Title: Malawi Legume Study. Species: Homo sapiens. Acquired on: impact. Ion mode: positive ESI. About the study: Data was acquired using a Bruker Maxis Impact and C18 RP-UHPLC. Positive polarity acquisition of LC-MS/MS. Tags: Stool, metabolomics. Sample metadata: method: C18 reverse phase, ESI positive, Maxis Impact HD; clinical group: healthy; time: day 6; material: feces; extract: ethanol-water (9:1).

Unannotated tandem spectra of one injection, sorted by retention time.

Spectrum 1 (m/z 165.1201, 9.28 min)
<peaks>
82.019: 78
82.065: 71
84.043: 50
108.044: 43
124.088: 999
125.079: 124
139.987: 48
148.091: 133
149.824: 71
</peaks>

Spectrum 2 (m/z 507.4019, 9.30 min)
<peaks>
82.946: 66
158.965: 157
174.985: 88
190.901: 94
209.073: 77
224.952: 72
225.145: 69
234.923: 83
237.142: 69
314.960: 80
335.163: 72
341.211: 69
353.967: 83
410.404: 96
441.151: 94
460.826: 72
494.340: 74
504.276: 83
504.399: 72
505.237: 116
505.333: 217
507.401: 999
</peaks>

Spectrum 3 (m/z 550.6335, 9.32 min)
<peaks>
87.042: 13
90.973: 15
107.962: 12
137.132: 12
168.036: 19
212.042: 16
214.067: 12
216.923: 36
220.025: 12
233.152: 18
237.116: 12
296.325: 20
298.345: 84
325.995: 12
339.956: 21
340.781: 13
363.187: 13
440.853: 11
508.533: 13
525.048: 16
548.725: 17
550.630: 999
</peaks>

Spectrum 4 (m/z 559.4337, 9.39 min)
<peaks>
80.947: 65
81.071: 53
158.955: 67
226.958: 75
264.263: 74
283.291: 57
294.894: 52
300.302: 92
301.290: 67
301.311: 68
302.996: 60
322.978: 50
337.271: 72
400.249: 53
502.054: 48
531.135: 68
538.520: 114
553.659: 55
556.280: 68
556.534: 140
557.526: 53
559.431: 999
</peaks>

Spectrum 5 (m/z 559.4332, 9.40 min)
<peaks>
90.978: 146
101.069: 68
158.967: 110
203.900: 72
226.872: 87
226.954: 293
253.115: 68
254.284: 83
262.251: 81
264.275: 62
284.807: 68
318.308: 64
337.277: 59
487.016: 64
515.337: 93
521.503: 66
521.544: 70
538.522: 172
556.477: 98
556.528: 59
557.291: 146
559.431: 999
</peaks>

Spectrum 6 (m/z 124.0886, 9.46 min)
<peaks>
83.060: 18
124.087: 999
</peaks>

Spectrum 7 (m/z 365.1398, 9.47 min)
<peaks>
90.975: 84
137.057: 57
148.000: 46
149.077: 52
158.945: 48
158.966: 75
161.123: 57
173.015: 46
226.954: 212
251.091: 67
280.894: 82
282.037: 69
290.149: 63
294.994: 48
320.846: 46
321.239: 50
346.175: 57
362.730: 46
363.182: 140
363.211: 119
363.297: 50
365.138: 999
</peaks>

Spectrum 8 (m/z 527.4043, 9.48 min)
<peaks>
90.979: 132
129.909: 66
158.963: 205
206.138: 66
226.951: 228
231.137: 114
238.248: 79
245.147: 317
247.227: 79
250.253: 215
280.887: 74
315.879: 81
327.228: 527
328.230: 266
395.171: 84
507.506: 104
507.529: 112
509.408: 84
512.389: 71
525.433: 129
525.873: 71
527.401: 999
</peaks>

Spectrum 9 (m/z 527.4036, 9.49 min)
<peaks>
190.894: 62
190.965: 47
226.954: 52
231.061: 54
241.270: 57
245.111: 57
245.147: 315
246.149: 134
250.251: 54
268.268: 72
270.113: 50
327.225: 653
328.231: 110
506.485: 67
507.487: 50
509.400: 65
524.449: 57
524.619: 95
525.172: 45
525.241: 67
525.328: 65
527.406: 999
</peaks>

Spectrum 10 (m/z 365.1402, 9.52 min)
<peaks>
90.977: 103
111.058: 59
150.980: 71
158.961: 103
184.892: 42
220.914: 59
226.952: 148
235.135: 54
237.109: 54
243.102: 101
249.178: 47
253.085: 47
265.140: 45
271.242: 125
289.082: 52
304.028: 49
305.181: 52
322.974: 92
330.158: 71
363.172: 101
363.217: 63
365.137: 999
</peaks>

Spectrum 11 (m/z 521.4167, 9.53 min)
<peaks>
98.039: 476
125.021: 476
139.018: 666
170.032: 523
185.902: 714
200.201: 523
203.105: 809
226.950: 999
260.962: 476
267.921: 547
271.312: 666
277.146: 500
352.902: 785
364.259: 595
372.231: 642
383.008: 619
392.232: 523
436.962: 619
464.526: 619
465.169: 571
519.278: 571
519.472: 500
</peaks>

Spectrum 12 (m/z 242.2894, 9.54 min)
<peaks>
80.947: 870
85.097: 967
107.965: 806
124.079: 806
148.090: 773
160.048: 773
161.971: 516
174.938: 580
188.084: 902
208.122: 999
217.086: 677
</peaks>

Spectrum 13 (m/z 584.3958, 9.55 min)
<peaks>
90.979: 365
157.118: 440
191.070: 301
195.972: 473
226.956: 398
262.173: 301
263.955: 398
320.860: 279
331.939: 301
351.198: 311
411.208: 387
471.954: 301
474.310: 365
519.031: 279
535.469: 311
547.004: 290
581.312: 344
582.274: 365
582.364: 687
582.450: 290
582.860: 301
584.399: 999
</peaks>

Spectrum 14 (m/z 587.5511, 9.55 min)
<peaks>
90.977: 112
107.970: 58
158.124: 56
163.147: 54
226.945: 90
227.192: 67
248.858: 74
263.954: 60
285.924: 74
361.220: 67
362.188: 67
381.028: 74
420.889: 71
422.880: 63
530.380: 76
538.591: 60
583.990: 62
584.060: 152
584.395: 203
584.732: 353
585.427: 87
587.550: 999
</peaks>

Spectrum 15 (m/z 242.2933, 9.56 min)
<peaks>
107.059: 531
148.087: 553
172.979: 361
173.991: 468
174.011: 425
174.942: 340
195.971: 999
199.122: 531
202.999: 425
224.205: 510
225.110: 489
239.825: 425
</peaks>

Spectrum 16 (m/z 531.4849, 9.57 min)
<peaks>
90.978: 193
138.098: 46
158.962: 205
175.089: 75
193.081: 46
200.954: 65
201.860: 50
226.947: 808
234.018: 52
265.905: 84
270.130: 73
294.915: 52
297.129: 50
325.016: 48
326.969: 59
362.929: 124
363.044: 67
365.140: 73
409.249: 69
529.290: 57
529.457: 77
531.491: 999
</peaks>

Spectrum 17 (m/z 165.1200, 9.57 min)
<peaks>
81.027: 46
84.043: 38
107.060: 175
123.092: 48
124.088: 999
125.071: 44
125.106: 40
130.010: 70
132.066: 38
147.093: 100
148.090: 80
149.088: 46
153.018: 54
</peaks>

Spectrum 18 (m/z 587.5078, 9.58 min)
<peaks>
90.979: 61
135.001: 71
226.949: 111
239.118: 77
271.175: 85
293.178: 66
331.265: 77
352.817: 100
420.802: 87
426.915: 82
473.725: 92
497.847: 66
546.815: 74
582.467: 74
583.384: 66
584.054: 256
584.397: 248
584.556: 66
584.731: 243
585.436: 66
585.501: 69
587.507: 999
</peaks>

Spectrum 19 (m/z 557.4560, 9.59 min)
<peaks>
101.064: 736
162.998: 789
177.011: 579
184.889: 973
222.910: 631
254.146: 789
282.817: 605
320.870: 736
323.085: 894
351.114: 605
352.799: 605
375.803: 631
386.979: 973
418.973: 605
422.964: 657
425.233: 605
515.310: 894
519.511: 657
536.872: 605
554.315: 605
555.346: 579
555.431: 999
</peaks>

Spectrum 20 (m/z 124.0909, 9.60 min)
<peaks>
83.060: 29
107.061: 14
107.904: 6
114.114: 7
124.088: 999
</peaks>

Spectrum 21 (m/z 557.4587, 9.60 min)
<peaks>
90.971: 139
147.016: 134
149.100: 129
168.045: 164
195.104: 149
201.112: 129
216.923: 288
226.955: 303
282.280: 119
300.311: 129
320.219: 129
329.015: 154
370.223: 124
371.168: 134
489.016: 129
509.517: 124
510.507: 129
554.545: 124
554.852: 154
555.342: 134
555.485: 159
557.453: 999
</peaks>

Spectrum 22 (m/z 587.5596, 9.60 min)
<peaks>
80.948: 704
158.965: 491
190.977: 426
209.077: 393
263.234: 475
282.272: 491
310.313: 573
311.306: 508
311.879: 393
331.268: 524
352.803: 409
355.182: 426
379.912: 409
475.278: 475
517.059: 442
518.950: 557
518.981: 459
521.045: 393
548.987: 393
584.068: 999
584.414: 868
585.654: 475
</peaks>

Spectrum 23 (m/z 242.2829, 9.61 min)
<peaks>
84.960: 42
99.113: 49
131.083: 38
161.086: 40
174.014: 42
174.995: 72
195.100: 49
198.050: 34
199.189: 29
242.283: 999
</peaks>

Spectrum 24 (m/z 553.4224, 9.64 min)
<peaks>
80.946: 13
161.048: 13
216.924: 23
218.921: 27
239.084: 12
273.181: 42
298.345: 84
299.346: 39
300.287: 12
325.212: 66
350.775: 11
414.980: 14
505.128: 16
549.652: 13
550.009: 14
550.628: 999
551.357: 16
551.427: 14
551.529: 17
551.631: 534
551.717: 14
553.420: 103
</peaks>

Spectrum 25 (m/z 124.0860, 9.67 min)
<peaks>
107.058: 6
124.087: 999
</peaks>

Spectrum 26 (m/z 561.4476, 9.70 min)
<peaks>
90.978: 113
123.118: 56
158.962: 179
222.986: 59
226.951: 357
263.239: 67
267.263: 56
279.233: 148
280.235: 104
282.276: 108
306.903: 67
324.885: 77
341.188: 56
449.201: 59
457.257: 62
497.001: 79
515.323: 74
516.322: 54
559.384: 460
559.514: 999
559.864: 79
561.451: 357
</peaks>

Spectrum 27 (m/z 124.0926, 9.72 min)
<peaks>
83.061: 999
84.062: 426
96.073: 367
107.059: 661
</peaks>

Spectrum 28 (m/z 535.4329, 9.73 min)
<peaks>
162.990: 21
211.200: 20
236.235: 39
252.267: 63
252.871: 20
253.273: 23
256.267: 25
264.223: 26
264.269: 999
265.275: 73
282.157: 22
282.284: 132
283.286: 53
307.142: 19
345.286: 29
367.215: 20
491.515: 24
502.507: 36
520.510: 531
521.511: 108
533.498: 19
535.436: 122
</peaks>

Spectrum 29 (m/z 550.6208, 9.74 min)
<peaks>
87.045: 10
89.053: 9
123.081: 9
200.119: 11
218.918: 15
221.079: 8
251.083: 8
296.341: 15
297.330: 10
298.348: 89
299.360: 12
300.355: 8
304.139: 10
315.287: 11
317.202: 10
385.188: 10
415.017: 11
431.181: 10
474.319: 10
544.793: 12
548.624: 14
550.629: 999
</peaks>

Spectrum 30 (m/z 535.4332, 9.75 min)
<peaks>
82.068: 14
96.091: 12
121.101: 13
236.238: 31
252.269: 101
253.269: 21
256.269: 17
263.040: 13
264.269: 999
265.272: 131
282.240: 21
282.282: 170
490.501: 11
491.515: 11
498.219: 14
502.499: 54
503.507: 20
520.394: 11
520.508: 585
521.513: 106
532.481: 10
535.432: 198
</peaks>

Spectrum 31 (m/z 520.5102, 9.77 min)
<peaks>
95.088: 54
109.104: 28
124.021: 31
135.120: 35
158.961: 28
216.930: 29
226.950: 49
236.241: 35
247.238: 30
252.271: 150
264.268: 999
265.271: 256
266.081: 30
270.318: 46
282.279: 250
283.280: 42
298.347: 47
490.498: 31
502.499: 143
517.350: 48
518.372: 43
520.506: 593
</peaks>

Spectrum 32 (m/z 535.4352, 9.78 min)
<peaks>
121.100: 12
208.209: 18
236.240: 22
252.233: 12
252.268: 101
264.268: 999
265.270: 108
266.261: 14
282.279: 153
283.277: 11
490.499: 26
502.499: 51
503.501: 17
520.343: 14
520.510: 556
521.511: 134
535.427: 40
</peaks>

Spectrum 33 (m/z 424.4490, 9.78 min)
<peaks>
90.975: 112
137.033: 49
144.142: 53
193.121: 37
254.053: 55
256.263: 68
270.119: 38
277.174: 48
289.056: 59
289.219: 35
298.104: 38
312.907: 51
337.894: 40
351.276: 40
357.145: 73
359.246: 62
363.194: 37
364.172: 40
365.219: 48
387.218: 37
422.244: 99
424.449: 999
</peaks>

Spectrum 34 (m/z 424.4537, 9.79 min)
<peaks>
90.977: 122
100.114: 36
104.007: 83
164.926: 41
165.088: 43
181.079: 37
195.122: 34
223.122: 39
228.232: 39
231.031: 44
252.964: 37
273.157: 39
286.982: 59
343.160: 49
349.156: 39
378.001: 41
378.822: 39
379.736: 50
380.384: 39
422.226: 56
422.476: 46
424.454: 999
</peaks>

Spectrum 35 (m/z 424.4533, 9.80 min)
<peaks>
90.976: 77
99.047: 63
189.012: 50
201.206: 45
215.091: 37
218.917: 42
225.056: 50
226.955: 56
227.945: 35
242.288: 35
244.098: 32
258.006: 32
286.993: 51
305.219: 42
312.961: 47
317.875: 35
320.858: 45
355.996: 67
384.364: 39
413.966: 40
422.206: 35
424.452: 999
</peaks>

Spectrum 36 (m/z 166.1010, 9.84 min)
<peaks>
84.045: 84
124.010: 25
124.088: 669
125.079: 65
126.039: 24
144.836: 31
148.087: 70
166.098: 999
</peaks>

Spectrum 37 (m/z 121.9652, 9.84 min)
<peaks>
95.072: 161
121.965: 999
</peaks>

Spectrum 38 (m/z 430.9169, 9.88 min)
<peaks>
90.976: 147
115.084: 58
142.074: 63
158.961: 260
187.108: 58
203.112: 65
205.122: 52
226.952: 999
227.957: 89
229.043: 89
293.004: 48
301.013: 48
316.974: 89
319.989: 45
328.948: 61
343.222: 54
383.998: 69
385.125: 56
428.294: 91
428.334: 54
429.221: 84
429.280: 171
</peaks>

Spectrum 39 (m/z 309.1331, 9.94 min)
<peaks>
83.055: 79
106.950: 63
175.015: 82
179.065: 68
193.083: 42
195.126: 63
201.036: 87
204.155: 58
206.126: 45
213.978: 55
233.120: 47
239.121: 121
243.949: 42
267.053: 55
283.115: 53
291.191: 55
307.105: 42
307.142: 76
309.129: 999
</peaks>

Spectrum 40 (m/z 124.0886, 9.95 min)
<peaks>
83.064: 6
124.087: 999
</peaks>

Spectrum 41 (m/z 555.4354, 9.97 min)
<peaks>
87.045: 124
90.975: 81
105.005: 83
139.038: 81
158.967: 66
164.903: 66
184.887: 66
216.926: 209
273.171: 61
282.293: 61
299.350: 88
327.230: 429
352.886: 96
406.936: 71
416.951: 91
550.634: 86
551.632: 237
552.636: 510
553.348: 759
553.629: 111
553.858: 81
555.438: 999
</peaks>

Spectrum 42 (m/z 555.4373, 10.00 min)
<peaks>
101.008: 24
135.967: 26
185.893: 23
195.100: 28
226.951: 28
273.181: 234
274.185: 47
283.180: 30
303.184: 36
327.226: 380
328.229: 66
329.223: 31
343.221: 35
419.025: 25
463.334: 25
488.898: 24
510.991: 23
551.636: 63
552.636: 353
553.346: 102
553.428: 40
555.438: 999
</peaks>

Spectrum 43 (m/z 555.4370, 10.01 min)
<peaks>
158.965: 12
167.821: 11
194.037: 12
264.777: 11
271.917: 10
273.178: 185
274.187: 14
299.202: 34
301.213: 18
302.772: 11
313.069: 13
327.105: 11
327.163: 19
327.226: 285
328.231: 55
387.192: 12
551.648: 14
552.637: 116
553.308: 19
553.347: 34
553.838: 18
555.436: 999
</peaks>

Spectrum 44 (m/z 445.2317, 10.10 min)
<peaks>
136.927: 74
195.996: 102
203.126: 112
242.929: 126
244.949: 102
263.953: 107
277.955: 93
283.077: 88
299.138: 158
320.784: 79
331.944: 121
335.127: 84
365.097: 88
372.231: 107
378.959: 84
380.998: 88
388.233: 102
399.216: 93
399.246: 228
442.324: 107
442.656: 79
443.339: 999
</peaks>

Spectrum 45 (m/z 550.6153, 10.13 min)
<peaks>
101.071: 93
127.110: 120
159.117: 100
221.109: 93
226.947: 139
237.241: 93
265.100: 85
294.288: 96
298.348: 999
299.360: 181
301.314: 96
323.149: 131
344.229: 85
402.465: 96
437.390: 108
525.905: 131
530.355: 116
536.528: 85
547.342: 154
548.375: 96
548.445: 104
548.854: 85
</peaks>

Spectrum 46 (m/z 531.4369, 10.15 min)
<peaks>
90.972: 156
101.071: 143
132.986: 58
158.961: 109
193.042: 68
200.947: 78
226.905: 102
226.950: 309
228.955: 58
294.946: 68
296.076: 65
329.033: 61
329.122: 61
435.178: 75
445.356: 68
449.298: 88
465.010: 65
474.301: 88
507.827: 105
529.368: 139
529.526: 82
531.436: 999
</peaks>

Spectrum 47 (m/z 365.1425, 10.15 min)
<peaks>
80.949: 44
90.978: 294
135.000: 46
158.965: 238
182.092: 69
183.960: 50
184.895: 42
226.953: 234
227.081: 40
230.983: 38
235.988: 40
240.964: 44
242.055: 48
247.157: 63
305.174: 44
306.137: 58
363.124: 35
363.256: 77
365.139: 999
</peaks>

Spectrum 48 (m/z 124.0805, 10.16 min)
<peaks>
83.061: 999
93.062: 333
98.072: 233
107.057: 255
</peaks>

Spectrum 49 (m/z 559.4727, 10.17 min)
<peaks>
83.051: 36
91.053: 35
101.072: 63
111.077: 33
139.149: 32
176.974: 38
197.121: 33
226.930: 37
226.963: 74
245.228: 43
258.004: 32
262.253: 40
296.757: 32
305.075: 32
306.281: 32
326.877: 35
333.974: 42
406.826: 47
508.021: 40
556.393: 46
557.301: 42
559.469: 999
</peaks>

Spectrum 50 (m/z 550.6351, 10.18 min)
<peaks>
216.919: 14
229.034: 9
241.275: 8
243.947: 9
274.886: 11
276.028: 15
296.336: 9
298.345: 105
299.344: 15
317.750: 14
321.094: 8
371.851: 8
398.491: 10
417.149: 9
485.266: 8
502.227: 8
515.211: 8
534.885: 13
547.356: 13
547.467: 8
548.611: 13
550.631: 999
</peaks>

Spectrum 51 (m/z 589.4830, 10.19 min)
<peaks>
80.950: 68
90.963: 62
104.993: 53
109.103: 62
124.043: 57
149.139: 60
210.078: 62
219.924: 57
262.255: 47
286.941: 70
307.257: 90
308.304: 117
329.038: 72
343.202: 45
435.445: 57
454.239: 57
553.856: 51
586.403: 51
586.491: 416
587.312: 49
587.497: 310
587.549: 999
</peaks>

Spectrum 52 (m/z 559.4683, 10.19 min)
<peaks>
82.943: 88
83.079: 85
137.061: 105
137.133: 75
174.960: 166
184.979: 99
193.157: 88
226.939: 82
238.998: 78
251.125: 78
253.105: 85
308.297: 85
311.150: 82
416.383: 78
443.971: 95
516.326: 95
534.213: 95
538.176: 82
543.475: 88
557.282: 112
557.434: 163
559.469: 999
</peaks>

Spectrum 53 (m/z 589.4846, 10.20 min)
<peaks>
82.946: 36
90.960: 47
123.043: 53
151.078: 38
158.963: 53
216.917: 42
226.969: 60
239.083: 49
283.043: 56
284.917: 41
346.933: 49
393.958: 53
404.907: 44
477.185: 38
494.885: 38
530.312: 44
586.488: 274
587.412: 52
587.445: 94
587.492: 119
587.549: 999
589.479: 432
</peaks>

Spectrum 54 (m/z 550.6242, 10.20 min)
<peaks>
158.964: 8
168.871: 9
216.933: 10
243.940: 16
259.045: 9
279.116: 8
287.019: 10
298.347: 100
299.341: 26
308.279: 11
333.245: 12
337.389: 12
342.220: 8
388.754: 9
417.072: 9
423.271: 10
432.416: 8
487.343: 8
504.583: 9
548.355: 10
548.422: 8
550.629: 999
</peaks>

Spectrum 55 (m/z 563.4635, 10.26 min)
<peaks>
123.040: 61
154.097: 61
183.098: 55
226.953: 183
253.096: 69
255.011: 55
270.987: 67
282.279: 118
326.831: 55
341.159: 73
362.933: 106
445.970: 53
517.860: 55
522.951: 55
548.545: 63
560.392: 148
560.478: 170
560.528: 246
560.791: 57
561.327: 536
561.399: 160
563.466: 999
</peaks>

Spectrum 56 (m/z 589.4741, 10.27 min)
<peaks>
115.075: 77
131.089: 91
190.017: 64
248.163: 128
271.145: 64
321.249: 85
333.186: 59
335.335: 64
451.335: 51
452.976: 99
457.355: 61
491.987: 67
521.459: 125
524.862: 51
533.277: 69
548.985: 67
553.341: 56
586.481: 128
587.414: 51
587.486: 235
587.552: 999
589.483: 628
</peaks>

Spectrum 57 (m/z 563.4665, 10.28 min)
<peaks>
199.166: 36
226.951: 55
237.112: 33
256.960: 45
355.165: 38
381.411: 38
384.972: 36
445.263: 40
469.868: 33
477.448: 42
480.926: 37
503.232: 34
520.981: 36
542.642: 42
560.386: 66
560.519: 171
560.880: 41
561.249: 41
561.323: 456
561.382: 255
561.520: 57
563.464: 999
</peaks>

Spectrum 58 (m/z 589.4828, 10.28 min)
<peaks>
179.062: 55
233.106: 92
253.924: 72
291.119: 58
301.073: 68
310.307: 106
328.341: 65
328.817: 95
332.312: 102
409.934: 55
417.195: 85
440.200: 65
459.327: 58
519.262: 55
546.019: 55
573.594: 130
587.400: 89
587.453: 58
587.492: 215
587.554: 999
589.483: 903
</peaks>

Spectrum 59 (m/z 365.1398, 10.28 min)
<peaks>
158.964: 578
163.001: 312
163.069: 265
163.101: 343
223.086: 406
226.953: 999
234.118: 406
263.154: 265
276.244: 406
279.149: 375
295.150: 312
305.208: 546
308.156: 281
346.217: 437
349.274: 468
363.130: 359
363.202: 250
</peaks>

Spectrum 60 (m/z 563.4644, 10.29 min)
<peaks>
95.085: 37
101.071: 29
149.098: 26
170.051: 26
238.103: 21
255.130: 24
282.273: 32
286.059: 22
299.301: 22
310.182: 21
311.313: 25
507.256: 24
515.312: 35
545.519: 22
560.386: 64
560.473: 28
560.523: 67
560.620: 22
561.326: 420
561.399: 59
561.519: 41
563.462: 999
</peaks>

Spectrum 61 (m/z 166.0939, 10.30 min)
<peaks>
84.043: 95
84.063: 31
124.087: 965
124.116: 46
125.084: 176
140.081: 45
148.091: 63
149.111: 32
149.136: 28
166.097: 999
</peaks>

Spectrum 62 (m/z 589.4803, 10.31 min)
<peaks>
90.979: 24
157.126: 24
166.055: 19
181.081: 28
285.244: 18
315.092: 35
338.167: 20
404.459: 18
450.216: 16
507.493: 16
534.332: 27
586.350: 19
586.396: 31
586.475: 18
586.528: 34
586.879: 34
586.923: 19
587.102: 18
587.345: 16
587.483: 32
587.551: 329
589.481: 999
</peaks>

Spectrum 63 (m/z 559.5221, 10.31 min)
<peaks>
190.899: 27
233.185: 57
242.282: 31
251.130: 60
251.194: 63
307.147: 40
325.083: 31
403.215: 60
457.274: 24
490.138: 38
500.401: 24
514.988: 34
515.325: 104
517.987: 49
535.003: 40
549.260: 38
556.078: 34
557.293: 24
557.394: 46
557.451: 27
557.503: 31
559.517: 999
</peaks>
